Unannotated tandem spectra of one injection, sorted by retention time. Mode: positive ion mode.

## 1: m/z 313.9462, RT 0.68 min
257.1468 7
196.8679 4
187.9567 3
185.9599 9
181.0096 11
169.9856 2
166.9156 3
164.9205 3
156.0420 2
141.0716 3
140.0681 100
135.9770 4
120.0033 8
112.8959 2
98.9193 3
82.9454 8
80.9484 21

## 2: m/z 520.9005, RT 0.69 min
316.9821 6
257.1468 4
201.9339 3
185.9598 7
169.9857 23
156.0421 22
141.0717 5
140.0681 100
120.0035 2
114.8933 4
112.8959 12
98.9193 2
96.9222 8
80.9484 3
74.0970 2

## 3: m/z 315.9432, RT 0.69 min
257.1470 11
232.9992 3
169.9857 91
141.0717 6
140.0681 100
120.0034 4
112.8960 2
96.9222 4
82.9454 7
80.9484 12

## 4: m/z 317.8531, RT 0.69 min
260.0270 3
257.1470 2
201.9340 15
185.9599 6
171.9810 3
170.9888 4
169.9858 100
156.0421 11
141.0717 3
140.0681 32
134.0188 4
112.8960 10
96.9222 9
82.9454 3
80.9484 6

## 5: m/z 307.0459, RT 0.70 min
307.0443 15
211.0124 12
191.0404 27
180.8945 72
175.0018 38
174.0387 90
169.9858 34
164.9207 26
160.0349 18
156.0421 48
140.0682 100
134.0188 25
120.0035 24
114.8934 21
112.8960 84
96.9222 85
82.9454 34
80.9484 33

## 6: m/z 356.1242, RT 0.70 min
356.1213 8
297.8983 3
201.9346 4
180.8943 21
171.9811 7
170.0422 15
169.9858 100
164.9204 5
156.0421 56
141.0717 8
140.0681 60
120.0034 25
114.8933 17
112.8960 35
98.9193 5
96.9222 15
82.9454 5
80.9484 13

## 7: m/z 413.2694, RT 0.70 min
413.2661 12
301.1408 10
296.1104 5
295.1087 5
185.9599 6
180.8946 7
171.9811 3
169.9858 70
156.0421 25
141.0717 7
140.0682 100
120.0034 12
114.8933 9
112.8960 27
98.9194 6
96.9222 12
82.9454 7
80.9484 12

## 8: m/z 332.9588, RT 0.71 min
292.0171 4
291.0164 15
273.0055 4
215.9230 6
201.9338 3
185.9599 100
169.9858 35
158.0401 3
156.0421 19
141.0716 3
140.0681 64
120.0034 7
112.8961 7
98.9193 10
96.9222 15
90.9771 5
82.9454 10
80.9484 40

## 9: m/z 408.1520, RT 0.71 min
293.1108 3
203.9311 2
201.9337 6
185.9598 14
169.9857 14
164.9206 4
156.0420 26
141.0716 5
140.0681 100
135.9771 3
120.0033 4
114.8933 6
112.8960 7
98.9193 11
96.9221 23
82.9453 3
80.9483 10
74.0970 3

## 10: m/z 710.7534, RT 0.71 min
332.9560 3
316.9811 2
257.1470 6
201.9339 6
185.9597 16
169.9855 7
158.0398 7
157.0458 5
156.0421 100
141.0719 5
140.0681 90
135.9769 3
120.0033 2
114.8934 5
112.8960 13
104.1075 3
96.9222 6
74.0971 5

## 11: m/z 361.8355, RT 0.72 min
303.1396 5
302.9634 4
293.1109 3
214.0063 3
187.9569 12
185.9598 100
169.9857 23
158.0397 3
157.0456 7
156.0420 92
141.0718 4
140.0681 87
120.0033 27
112.8960 6
98.9193 9
96.9222 14
82.9454 4
80.9484 12

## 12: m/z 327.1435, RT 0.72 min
211.0122 18
201.9338 29
185.9599 8
180.8943 100
169.9857 39
164.9205 13
156.0420 52
141.0716 11
140.0680 84
134.0187 9
120.0033 45
114.8933 20
112.8959 32
98.9845 37
96.9221 46
82.9454 44
80.9484 46
59.0611 94

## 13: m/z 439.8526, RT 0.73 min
266.9997 7
257.1469 6
201.9338 2
196.8677 2
185.9598 7
169.9857 32
158.0401 3
156.0421 19
141.0718 5
140.0681 100
135.9771 4
120.0033 18
114.8933 6
112.8959 14
98.9193 3
96.9222 6
82.9454 4
80.9484 10

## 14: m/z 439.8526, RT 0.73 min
316.9821 5
266.9993 7
257.1468 5
201.9342 3
185.9597 8
169.9857 49
158.0398 2
156.0420 22
141.0717 4
140.0681 100
135.9772 5
120.0033 18
114.8933 5
112.8959 16
98.9194 2
96.9221 8
82.9454 3
80.9484 8

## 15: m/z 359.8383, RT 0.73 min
318.0524 2
223.9547 2
204.0715 3
186.0612 2
185.9599 100
176.0656 3
169.9857 22
164.9205 3
156.0421 56
140.0681 34
135.9772 3
120.0034 11
114.8933 3
112.8960 7
98.9193 5
96.9222 23
82.9455 2
80.9484 10

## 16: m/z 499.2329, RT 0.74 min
383.1502 12
382.1489 89
266.9995 6
265.0699 25
257.1468 5
219.0829 4
201.9338 7
185.9597 12
169.9857 20
158.0398 6
156.0420 50
141.0719 4
140.0681 100
135.9769 6
120.0033 13
114.8932 6
112.8959 13
96.9222 5

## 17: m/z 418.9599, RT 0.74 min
302.9637 4
301.2847 8
241.2354 4
240.2321 25
235.0566 5
219.0825 3
185.9598 24
169.9857 18
157.0459 3
156.0420 100
140.0681 53
135.9771 4
120.0034 9
118.0864 16
112.8960 5
98.9194 3
96.9222 7
80.9484 4

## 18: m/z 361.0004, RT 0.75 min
303.1395 3
302.9639 4
293.1114 2
214.0061 4
187.9570 3
185.9599 31
169.9857 13
164.9205 2
157.0457 2
156.0420 100
140.0681 50
120.0034 12
112.8959 3
98.9194 3
96.9222 6
80.9484 6

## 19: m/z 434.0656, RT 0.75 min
316.9824 5
257.1473 3
219.0828 3
201.9338 6
185.9599 7
169.9858 18
156.0421 26
141.0716 4
140.0681 100
120.0033 3
112.8960 6
96.9222 3

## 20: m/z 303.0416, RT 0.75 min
245.0049 3
241.2355 4
204.0717 3
187.9569 3
186.0608 3
185.9599 18
169.9857 6
157.0457 3
156.0420 100
140.0681 42
120.0034 21
112.8960 4
98.9194 3
96.9222 3
80.9484 11

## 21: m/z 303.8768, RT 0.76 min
263.0153 4
245.0051 7
204.0714 3
187.9569 4
185.9599 26
169.9856 6
158.0400 4
157.0457 7
156.0420 100
141.0717 3
140.0681 56
120.0033 25
118.0864 10
112.8959 4
98.9193 3
96.9222 4
82.9454 3
80.9484 10

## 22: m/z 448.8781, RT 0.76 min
332.9559 9
332.1664 15
331.2085 4
316.9820 5
257.1470 13
235.0569 7
219.0830 6
201.9338 6
185.9598 83
169.9857 38
158.0398 5
156.0421 76
141.0717 5
140.0681 100
135.9772 6
120.0034 12
112.8961 5
59.0611 19

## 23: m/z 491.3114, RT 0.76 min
316.9824 11
258.1508 3
257.1470 44
235.0564 3
219.0826 6
201.9338 6
196.8682 3
185.9596 8
180.8940 2
169.9857 28
156.0420 20
141.0715 3
140.0681 100
135.9771 2
120.0035 3
112.8960 4

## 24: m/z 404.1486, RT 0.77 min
257.1470 25
235.0567 2
219.0827 8
191.0767 4
191.0402 2
169.9858 13
156.0421 12
141.0717 5
140.0681 100
120.0034 3

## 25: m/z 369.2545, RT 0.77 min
369.2497 100
244.0789 3
241.1545 10
235.0563 3
207.0504 4
207.0144 4
201.9339 5
185.9599 17
169.9858 8
164.0293 14
156.0421 31
141.0716 4
140.0681 53
135.9771 4
120.0033 8
96.9221 3
84.0813 14
70.0657 3

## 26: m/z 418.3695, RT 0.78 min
361.0022 4
302.2878 4
301.2846 39
241.2355 7
240.2320 100
235.0566 7
219.0830 4
191.0763 2
191.0400 2
185.9597 7
169.9857 7
169.0945 5
156.0420 34
148.0039 3
147.1128 4
140.0681 57
129.1025 3
118.0865 59

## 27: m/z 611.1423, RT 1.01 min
611.1423 21
479.0999 3
437.1257 4
420.1194 9
419.1156 100
391.9997 3
287.0737 19
283.9855 3
281.9898 3
175.1186 2
148.0602 3
129.1021 4
120.0806 3
86.0968 4
84.0811 3
84.0448 2
72.0812 3
70.0658 11

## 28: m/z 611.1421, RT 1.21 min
611.1418 19
479.1003 3
437.1263 5
420.1200 9
419.1156 100
287.0732 21
184.0733 3
148.0602 3
129.1017 4
120.0807 2
86.0969 3
70.0657 8

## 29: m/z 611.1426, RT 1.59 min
611.1433 19
479.0996 4
437.1267 4
420.1175 7
419.1158 100
287.0731 18
184.0733 8
148.0606 2
104.1074 4
86.0970 3
84.0813 2
70.0657 6

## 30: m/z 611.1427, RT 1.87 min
611.1411 20
479.1008 5
420.1196 9
419.1159 100
287.0737 19
184.0738 4
91.0578 4
70.0658 4

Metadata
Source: Bathymodiolus azoricus
Acquired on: Q Exactive
Preparation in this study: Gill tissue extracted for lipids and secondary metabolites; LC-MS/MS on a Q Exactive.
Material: gill tissue
Data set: Bathymodiolus comp
Tags: metabolomics
